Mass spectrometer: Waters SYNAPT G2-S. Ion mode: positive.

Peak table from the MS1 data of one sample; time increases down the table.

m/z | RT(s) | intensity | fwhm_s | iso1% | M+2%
225.187 | 396 | 4.2e2 | 6 | - | -
268.228 | 396 | 3.9e2 | 9 | - | -
312.181 | 397 | 1.1e3 | 32 | - | -
349.193 | 397 | 4.3e2 | 9 | - | -
343.179 | 397 | 3.8e2 | 9 | - | -
222.186 | 398 | 1.1e3 | 49 | - | -
341.157 | 398 | 8.8e2 | 25 | - | -
337.239 | 398 | 6.2e2 | 14 | - | -
315.134 | 399 | 7.1e2 | 16 | - | -
266.222 | 399 | 5.7e2 | 9 | - | -
267.245 | 399 | 4.0e2 | 11 | - | -
143.040 | 399 | 3.2e2 | 5 | - | -
239.208 | 400 | 5.8e2 | 35 | - | -
406.197 | 400 | 5.7e2 | 10 | - | -
271.240 | 400 | 4.8e2 | 7 | - | -
360.972 | 400 | 4.5e2 | 8 | - | -
222.150 | 400 | 4.3e2 | 10 | - | -
568.350 | 400 | 4.2e2 | 9 | - | -
238.075 | 401 | 9.3e2 | 29 | - | -
241.228 | 401 | 8.6e2 | 35 | - | -
542.429 | 401 | 7.5e2 | 7 | - | -
269.260 | 401 | 5.0e2 | 16 | - | -
322.244 | 401 | 4.7e2 | 16 | - | -
193.123 | 401 | 4.2e2 | 7 | - | -
311.222 | 402 | 5.3e2 | 10 | - | -
251.249 | 402 | 5.2e2 | 7 | - | -
339.303 | 402 | 4.7e2 | 20 | - | -
209.158 | 402 | 4.4e2 | 8 | - | -
249.193 | 402 | 4.4e2 | 16 | - | -
202.006 | 402 | 3.9e2 | 10 | - | -
356.158 | 403 | 6.0e2 | 11 | - | -
483.355 | 403 | 5.4e2 | 13 | - | -
229.103 | 403 | 5.3e2 | 4 | - | -
349.201 | 403 | 4.9e2 | 8 | - | -
414.176 | 403 | 4.8e2 | 8 | - | -
268.106 | 403 | 4.0e2 | 7 | - | -
281.052 | 404 | 9.4e2 | 9 | - | -
304.228 | 404 | 6.5e2 | 65 | - | -
327.148 | 404 | 6.2e2 | 5 | - | -
315.021 | 404 | 6.1e2 | 27 | - | -
359.118 | 404 | 6.1e2 | 30 | - | -
257.134 | 404 | 3.5e2 | 6 | - | -
500.380 | 405 | 1.1e3 | 18 | - | -
285.130 | 405 | 1.0e3 | 20 | - | -
239.023 | 405 | 8.6e2 | 45 | - | -
308.213 | 405 | 8.5e2 | 7 | - | -
586.453 | 405 | 6.2e2 | 16 | - | -
304.271 | 405 | 5.9e2 | 11 | - | -
271.960 | 405 | 5.9e2 | 12 | - | -
294.213 | 405 | 5.5e2 | 23 | - | -
382.181 | 405 | 5.5e2 | 11 | - | -
326.268 | 405 | 4.0e2 | 11 | - | -
318.278 | 405 | 3.7e2 | 13 | - | -
172.170 | 407 | 1.1e3 | 36 | - | -
253.181 | 407 | 9.3e2 | 24 | - | -
313.042 | 407 | 9.3e2 | 12 | - | -
313.135 | 407 | 8.3e2 | 13 | - | -
326.198 | 407 | 8.3e2 | 45 | - | -
297.011 | 407 | 7.8e2 | 35 | - | -
121.102 | 407 | 7.2e2 | 80 | - | -
106.993 | 407 | 7.2e2 | 49 | - | -
403.966 | 407 | 6.4e2 | 53 | - | -
397.150 | 407 | 5.5e2 | 27 | - | -
184.206 | 407 | 5.3e2 | 17 | - | -
579.357 | 407 | 5.1e2 | 15 | - | -
336.151 | 407 | 5.0e2 | 10 | - | -
309.255 | 407 | 4.6e2 | 12 | - | -
210.186 | 407 | 4.6e2 | 8 | - | -
367.297 | 407 | 4.5e2 | 16 | - | -
207.985 | 407 | 3.6e2 | 8 | - | -
253.075 | 408 | 1.1e3 | 8 | - | -
237.191 | 408 | 9.3e2 | 16 | - | -
228.119 | 408 | 7.3e2 | 12 | - | -
149.133 | 408 | 5.7e2 | 38 | - | -
161.133 | 408 | 5.4e2 | 23 | - | -
271.243 | 408 | 5.3e2 | 11 | - | -
272.946 | 408 | 5.3e2 | 12 | - | -
175.149 | 408 | 5.1e2 | 21 | - | -
351.217 | 408 | 4.8e2 | 9 | - | -
109.960 | 408 | 4.1e2 | 13 | - | -
215.087 | 409 | 1.1e3 | 8 | - | -
354.161 | 409 | 1.0e3 | 33 | - | -
236.202 | 409 | 9.7e2 | 70 | - | -
230.114 | 409 | 8.8e2 | 5 | - | -
334.238 | 409 | 8.5e2 | 56 | - | -
249.186 | 409 | 8.4e2 | 44 | - | -
248.062 | 409 | 8.0e2 | 7 | - | -
280.264 | 409 | 7.5e2 | 15 | - | -
319.233 | 409 | 7.4e2 | 21 | - | -
269.213 | 409 | 6.7e2 | 12 | - | -
329.947 | 409 | 6.6e2 | 61 | - | -
369.974 | 409 | 6.3e2 | 18 | - | -
310.112 | 409 | 5.9e2 | 23 | - | -
208.171 | 409 | 5.1e2 | 29 | - | -
333.206 | 410 | 8.9e2 | 19 | - | -
340.982 | 410 | 8.6e2 | 9 | - | -
307.238 | 410 | 8.6e2 | 20 | - | -
283.118 | 410 | 7.9e2 | 9 | - | -
311.271 | 410 | 5.9e2 | 21 | - | -
399.198 | 410 | 4.8e2 | 10 | - | -
330.934 | 410 | 4.1e2 | 9 | - | -
341.163 | 411 | 9.4e2 | 33 | - | -
225.186 | 411 | 5.1e2 | 26 | - | -
239.092 | 411 | 4.7e2 | 6 | - | -
279.203 | 411 | 4.6e2 | 8 | - | -
281.016 | 411 | 3.4e2 | 8 | - | -
337.235 | 412 | 8.0e2 | 10 | - | -
340.212 | 412 | 7.9e2 | 7 | - | -
274.217 | 412 | 6.9e2 | 41 | - | -
355.175 | 412 | 6.6e2 | 11 | - | -
206.155 | 412 | 6.5e2 | 23 | - | -
197.155 | 412 | 5.8e2 | 4 | - | -
399.245 | 412 | 5.6e2 | 5 | - | -
111.969 | 412 | 4.4e2 | 20 | - | -
356.316 | 413 | 5.7e2 | 5 | - | -
406.192 | 413 | 5.1e2 | 14 | - | -
360.975 | 413 | 4.2e2 | 17 | - | -
498.388 | 414 | 1.0e3 | 12 | - | -
235.170 | 414 | 6.1e2 | 18 | - | -
265.183 | 414 | 4.8e2 | 8 | - | -
365.195 | 414 | 4.6e2 | 10 | - | -
151.950 | 414 | 4.5e2 | 11 | - | -
335.221 | 415 | 1.1e3 | 25 | - | -
806.584 | 415 | 1.0e3 | 4 | - | -
718.532 | 415 | 8.9e2 | 15 | - | -
294.244 | 415 | 6.6e2 | 10 | - | -
848.517 | 415 | 5.7e2 | 9 | - | -
358.296 | 415 | 5.5e2 | 24 | - | -
123.118 | 415 | 5.2e2 | 41 | - | -
536.954 | 415 | 4.8e2 | 27 | - | -
214.913 | 415 | 4.8e2 | 10 | - | -
341.156 | 416 | 7.8e2 | 19 | - | -
367.994 | 416 | 6.2e2 | 32 | - | -
258.232 | 416 | 6.2e2 | 20 | - | -
423.220 | 416 | 5.9e2 | 16 | - | -
644.458 | 416 | 5.7e2 | 5 | - | -
194.155 | 416 | 5.2e2 | 44 | - | -
202.005 | 416 | 4.2e2 | 5 | - | -
109.960 | 416 | 3.7e2 | 6 | - | -
307.276 | 417 | 9.9e2 | 20 | - | -
264.234 | 417 | 9.5e2 | 66 | - | -
265.180 | 417 | 8.1e2 | 17 | - | -
311.223 | 417 | 7.5e2 | 22 | - | -
302.270 | 417 | 6.9e2 | 15 | - | -
284.145 | 417 | 5.8e2 | 9 | - | -
612.377 | 417 | 5.7e2 | 17 | - | -
489.335 | 417 | 5.4e2 | 13 | - | -
370.334 | 417 | 5.2e2 | 11 | - | -
284.974 | 417 | 4.9e2 | 18 | - | -
427.346 | 417 | 4.7e2 | 9 | - | -
373.008 | 417 | 4.2e2 | 17 | - | -
732.544 | 417 | 3.8e2 | 7 | - | -
393.209 | 418 | 8.4e2 | 16 | - | -
265.265 | 418 | 6.3e2 | 11 | - | -
325.286 | 418 | 3.8e2 | 10 | - | -
341.107 | 419 | 9.1e2 | 25 | - | -
417.104 | 419 | 8.0e2 | 22 | - | -
358.993 | 419 | 6.8e2 | 91 | - | -
285.043 | 419 | 6.0e2 | 24 | - | -
394.210 | 419 | 4.7e2 | 8 | - | -
107.086 | 419 | 4.3e2 | 21 | - | -
127.112 | 419 | 3.8e2 | 9 | - | -
328.126 | 420 | 8.4e2 | 17 | - | -
310.239 | 420 | 5.8e2 | 10 | - | -
332.222 | 420 | 5.6e2 | 12 | - | -
486.343 | 420 | 5.6e2 | 7 | - | -
258.104 | 420 | 5.5e2 | 44 | - | -
193.123 | 420 | 4.7e2 | 17 | - | -
351.212 | 420 | 4.2e2 | 9 | - | -
134.994 | 421 | 7.4e2 | 21 | - | -
334.275 | 421 | 5.8e2 | 6 | - | -
189.165 | 421 | 4.2e2 | 8 | - | -
410.207 | 421 | 4.2e2 | 7 | - | -
397.186 | 422 | 8.4e2 | 11 | - | -
462.932 | 422 | 6.2e2 | 31 | - | -
300.291 | 422 | 5.9e2 | 17 | - | -
587.459 | 422 | 5.1e2 | 14 | - | -
269.260 | 422 | 4.7e2 | 9 | - | -
296.144 | 422 | 4.6e2 | 15 | - | -
540.913 | 422 | 4.0e2 | 8 | - | -
223.063 | 423 | 1.2e3 | 23 | - | -
344.976 | 423 | 6.7e2 | 17 | - | -
384.311 | 423 | 6.5e2 | 28 | - | -
154.983 | 423 | 6.3e2 | 31 | - | -
579.353 | 423 | 5.5e2 | 9 | - | -
644.448 | 423 | 5.1e2 | 6 | - | -
226.987 | 423 | 4.4e2 | 15 | - | -
212.971 | 424 | 8.1e2 | 30 | - | -
411.202 | 424 | 6.8e2 | 6 | - | -
368.177 | 424 | 6.8e2 | 7 | - | -
296.230 | 424 | 4.4e2 | 7 | - | -
291.246 | 425 | 8.6e2 | 12 | - | -
299.145 | 425 | 7.3e2 | 29 | - | -
169.160 | 425 | 5.1e2 | 31 | - | -
281.169 | 425 | 5.0e2 | 10 | - | -
310.275 | 425 | 4.2e2 | 9 | - | -
340.212 | 427 | 1.0e3 | 22 | - | -
306.244 | 427 | 9.4e2 | 38 | - | -
149.045 | 427 | 8.6e2 | 45 | - | -
333.205 | 427 | 8.3e2 | 28 | - | -
340.284 | 427 | 7.1e2 | 33 | - | -
364.181 | 427 | 6.7e2 | 35 | - | -
285.128 | 427 | 6.1e2 | 11 | - | -
329.148 | 427 | 5.9e2 | 11 | - | -
339.302 | 427 | 5.4e2 | 24 | - | -
370.330 | 427 | 5.3e2 | 6 | - | -
434.225 | 427 | 5.2e2 | 14 | - | -
239.156 | 427 | 5.2e2 | 9 | - | -
188.907 | 427 | 5.0e2 | 16 | - | -
354.230 | 427 | 4.7e2 | 16 | - | -
243.211 | 427 | 4.0e2 | 7 | - | -
285.257 | 427 | 3.6e2 | 15 | - | -
475.325 | 428 | 6.5e2 | 15 | - | -
223.171 | 428 | 4.8e2 | 9 | - | -
234.913 | 428 | 4.7e2 | 27 | - | -
332.296 | 428 | 4.5e2 | 14 | - | -
536.950 | 428 | 4.4e2 | 9 | - | -
320.259 | 429 | 1.0e3 | 17 | - | -
251.249 | 429 | 1.0e3 | 43 | - | -
312.290 | 429 | 7.8e2 | 52 | - | -
211.992 | 429 | 5.2e2 | 18 | - | -
244.264 | 429 | 4.7e2 | 7 | - | -
430.997 | 429 | 4.5e2 | 15 | - | -
250.217 | 430 | 1.1e3 | 58 | - | -
335.221 | 430 | 9.0e2 | 23 | - | -
260.239 | 430 | 8.5e2 | 65 | - | -
297.248 | 430 | 8.3e2 | 39 | - | -
237.190 | 430 | 7.3e2 | 16 | - | -
292.264 | 430 | 7.0e2 | 47 | - | -
329.252 | 430 | 5.7e2 | 10 | - | -
268.108 | 430 | 5.3e2 | 10 | - | -
346.274 | 430 | 4.7e2 | 13 | - | -
147.117 | 430 | 4.7e2 | 6 | - | -
732.551 | 431 | 6.4e2 | 10 | - | -
396.272 | 431 | 5.8e2 | 18 | - | -
330.934 | 431 | 4.0e2 | 8 | - | -
309.207 | 432 | 9.0e2 | 22 | - | -
760.454 | 432 | 6.5e2 | 8 | - | -
763.553 | 432 | 5.6e2 | 10 | - | -
383.244 | 433 | 1.0e3 | 5 | - | -
221.210 | 433 | 8.9e2 | 12 | - | -
423.228 | 433 | 6.5e2 | 6 | - | -
471.103 | 433 | 6.3e2 | 26 | - | -
343.238 | 433 | 5.6e2 | 13 | - | -
353.175 | 433 | 5.1e2 | 11 | - | -
369.974 | 433 | 4.8e2 | 10 | - | -
237.233 | 434 | 1.2e3 | 58 | - | -
280.264 | 434 | 1.1e3 | 25 | - | -
543.432 | 434 | 7.5e2 | 20 | - | -
258.222 | 434 | 6.7e2 | 15 | - | -
212.238 | 434 | 6.7e2 | 18 | - | -
211.170 | 434 | 6.2e2 | 22 | - | -
410.332 | 434 | 5.6e2 | 5 | - | -
212.977 | 434 | 4.8e2 | 5 | - | -
409.192 | 435 | 1.1e3 | 33 | - | -
621.419 | 435 | 6.9e2 | 18 | - | -
449.328 | 435 | 5.9e2 | 12 | - | -
805.491 | 435 | 4.9e2 | 7 | - | -
191.180 | 435 | 3.9e2 | 11 | - | -
607.396 | 435 | 3.8e2 | 16 | - | -
265.261 | 436 | 7.6e2 | 14 | - | -
284.296 | 436 | 6.5e2 | 28 | - | -
318.279 | 436 | 6.1e2 | 7 | - | -
343.167 | 436 | 5.3e2 | 18 | - | -
278.214 | 437 | 8.4e2 | 21 | - | -
364.182 | 437 | 6.5e2 | 22 | - | -
632.453 | 437 | 6.1e2 | 9 | - | -
394.326 | 437 | 5.1e2 | 13 | - | -
504.812 | 437 | 5.1e2 | 7 | - | -
151.950 | 437 | 4.6e2 | 12 | - | -
399.196 | 438 | 9.3e2 | 11 | - | -
411.203 | 438 | 7.1e2 | 25 | - | -
284.145 | 438 | 7.0e2 | 31 | - | -
688.484 | 438 | 6.8e2 | 20 | - | -
745.458 | 438 | 6.8e2 | 30 | - | -
329.946 | 438 | 5.5e2 | 15 | - | -
210.013 | 438 | 3.8e2 | 14 | - | -
288.255 | 439 | 7.4e2 | 11 | - | -
965.588 | 439 | 6.9e2 | 15 | - | -
497.364 | 439 | 6.8e2 | 9 | - | -
304.271 | 439 | 6.3e2 | 12 | - | -
313.160 | 440 | 6.5e2 | 7 | - | -
418.801 | 440 | 5.8e2 | 18 | - | -
657.403 | 440 | 5.5e2 | 31 | - | -
298.156 | 440 | 4.4e2 | 14 | - | -
612.375 | 442 | 9.0e2 | 19 | - | -
269.213 | 442 | 8.2e2 | 19 | - | -
337.237 | 442 | 7.1e2 | 35 | - | -
526.824 | 442 | 5.8e2 | 10 | - | -
609.381 | 442 | 5.0e2 | 8 | - | -
651.418 | 442 | 3.9e2 | 5 | - | -
921.563 | 443 | 8.6e2 | 20 | - | -
434.225 | 443 | 8.5e2 | 33 | - | -
287.990 | 443 | 8.1e2 | 71 | - | -
382.191 | 443 | 7.0e2 | 20 | - | -
506.316 | 443 | 6.3e2 | 12 | - | -
270.279 | 443 | 5.4e2 | 24 | - | -
526.397 | 443 | 5.0e2 | 9 | - | -
482.211 | 443 | 5.0e2 | 8 | - | -
285.010 | 443 | 4.1e2 | 7 | - | -
261.222 | 444 | 1.1e3 | 58 | - | -
280.258 | 444 | 8.4e2 | 9 | - | -
291.196 | 444 | 6.7e2 | 15 | - | -
679.456 | 444 | 6.3e2 | 13 | - | -
352.254 | 444 | 6.0e2 | 19 | - | -
311.222 | 444 | 5.9e2 | 9 | - | -
455.379 | 444 | 5.7e2 | 6 | - | -
385.269 | 444 | 5.6e2 | 26 | - | -
601.877 | 445 | 1.2e3 | 8 | - | -
393.205 | 445 | 8.6e2 | 19 | - | -
356.316 | 445 | 7.3e2 | 29 | - | -
469.296 | 445 | 7.3e2 | 11 | - | -
1052.639 | 445 | 7.1e2 | 11 | - | -
253.217 | 445 | 6.2e2 | 44 | - | -
417.107 | 445 | 5.9e2 | 6 | - | -
456.335 | 445 | 4.4e2 | 7 | - | -
570.426 | 446 | 9.3e2 | 14 | - | -
109.102 | 446 | 8.2e2 | 85 | - | -
212.238 | 446 | 7.4e2 | 19 | - | -
248.202 | 446 | 6.7e2 | 18 | - | -
239.202 | 446 | 6.4e2 | 43 | - | -
234.187 | 446 | 5.9e2 | 31 | - | -
356.353 | 446 | 5.1e2 | 9 | - | -
220.170 | 446 | 4.7e2 | 18 | - | -
149.045 | 446 | 4.4e2 | 16 | - | -
323.266 | 446 | 4.3e2 | 6 | - | -
301.005 | 447 | 1.1e3 | 61 | - | -
645.401 | 447 | 1.1e3 | 14 | - | -
313.213 | 447 | 1.0e3 | 17 | - | -
315.055 | 447 | 7.9e2 | 21 | - | -
326.306 | 447 | 7.8e2 | 7 | - | -
354.228 | 447 | 6.9e2 | 10 | - | -
689.425 | 447 | 6.3e2 | 8 | - | -
621.422 | 447 | 6.0e2 | 11 | - | -
250.039 | 447 | 5.5e2 | 13 | - | -
327.126 | 447 | 5.2e2 | 6 | - | -
262.219 | 447 | 5.2e2 | 10 | - | -
199.170 | 447 | 4.7e2 | 41 | - | -
373.007 | 447 | 4.6e2 | 10 | - | -
281.212 | 447 | 4.6e2 | 7 | - | -
235.170 | 447 | 4.6e2 | 18 | - | -
1057.718 | 448 | 6.6e2 | 9 | - | -
519.348 | 448 | 6.6e2 | 37 | - | -
369.973 | 448 | 6.4e2 | 14 | - | -
340.209 | 448 | 6.0e2 | 7 | - | -
341.107 | 448 | 5.5e2 | 10 | - | -
695.445 | 448 | 4.1e2 | 6 | - | -
366.180 | 448 | 4.0e2 | 9 | - | -
161.133 | 448 | 3.6e2 | 13 | - | -
340.999 | 449 | 1.2e3 | 23 | - | -
565.354 | 449 | 8.1e2 | 19 | - | -
341.167 | 449 | 8.1e2 | 10 | - | -
462.934 | 449 | 7.2e2 | 17 | - | -
546.402 | 449 | 6.7e2 | 13 | - | -
407.229 | 449 | 5.8e2 | 10 | - | -
123.965 | 449 | 4.7e2 | 22 | - | -
410.333 | 450 | 8.0e2 | 10 | - | -
463.331 | 450 | 6.6e2 | 8 | - | -
294.251 | 450 | 5.9e2 | 15 | - | -
342.967 | 450 | 5.5e2 | 15 | - | -
435.148 | 450 | 3.8e2 | 7 | - | -
560.921 | 451 | 6.7e2 | 21 | - | -
481.215 | 451 | 6.2e2 | 6 | - | -
242.285 | 451 | 5.5e2 | 19 | - | -
411.794 | 451 | 5.2e2 | 13 | - | -
250.181 | 451 | 4.5e2 | 10 | - | -
135.117 | 452 | 6.9e2 | 38 | - | -
645.464 | 452 | 6.9e2 | 10 | - | -
457.328 | 452 | 6.4e2 | 38 | - | -
746.528 | 452 | 5.6e2 | 12 | - | -
489.340 | 455 | 1.1e3 | 31 | - | -
227.201 | 455 | 7.9e2 | 47 | - | -
359.171 | 455 | 6.6e2 | 19 | - | -
709.471 | 455 | 6.2e2 | 8 | - | -
848.633 | 455 | 5.9e2 | 10 | - | -
346.320 | 455 | 5.4e2 | 7 | - | -
243.212 | 455 | 5.1e2 | 7 | - | -
139.989 | 455 | 4.8e2 | 24 | - | -
167.020 | 455 | 4.6e2 | 10 | - | -
285.043 | 455 | 3.7e2 | 6 | - | -
910.634 | 456 | 1.0e3 | 29 | - | -
673.419 | 456 | 7.6e2 | 19 | - | -
421.231 | 456 | 5.5e2 | 19 | - | -
604.454 | 456 | 5.2e2 | 10 | - | -
629.444 | 456 | 4.8e2 | 5 | - | -
665.443 | 457 | 7.5e2 | 13 | - | -
522.372 | 457 | 6.9e2 | 6 | - | -
555.408 | 457 | 6.3e2 | 33 | - | -
639.393 | 457 | 5.9e2 | 8 | - | -
237.190 | 457 | 4.8e2 | 11 | - | -
356.317 | 458 | 9.0e2 | 18 | - | -
306.280 | 458 | 5.3e2 | 11 | - | -
566.394 | 458 | 3.9e2 | 8 | - | -
468.361 | 459 | 1.0e3 | 23 | - | -
280.265 | 459 | 8.3e2 | 9 | - | -
423.220 | 459 | 7.6e2 | 31 | - | -
276.233 | 459 | 5.8e2 | 8 | - | -
322.271 | 459 | 5.3e2 | 4 | - | -
318.280 | 459 | 5.1e2 | 17 | - | -
755.459 | 459 | 4.8e2 | 14 | - | -
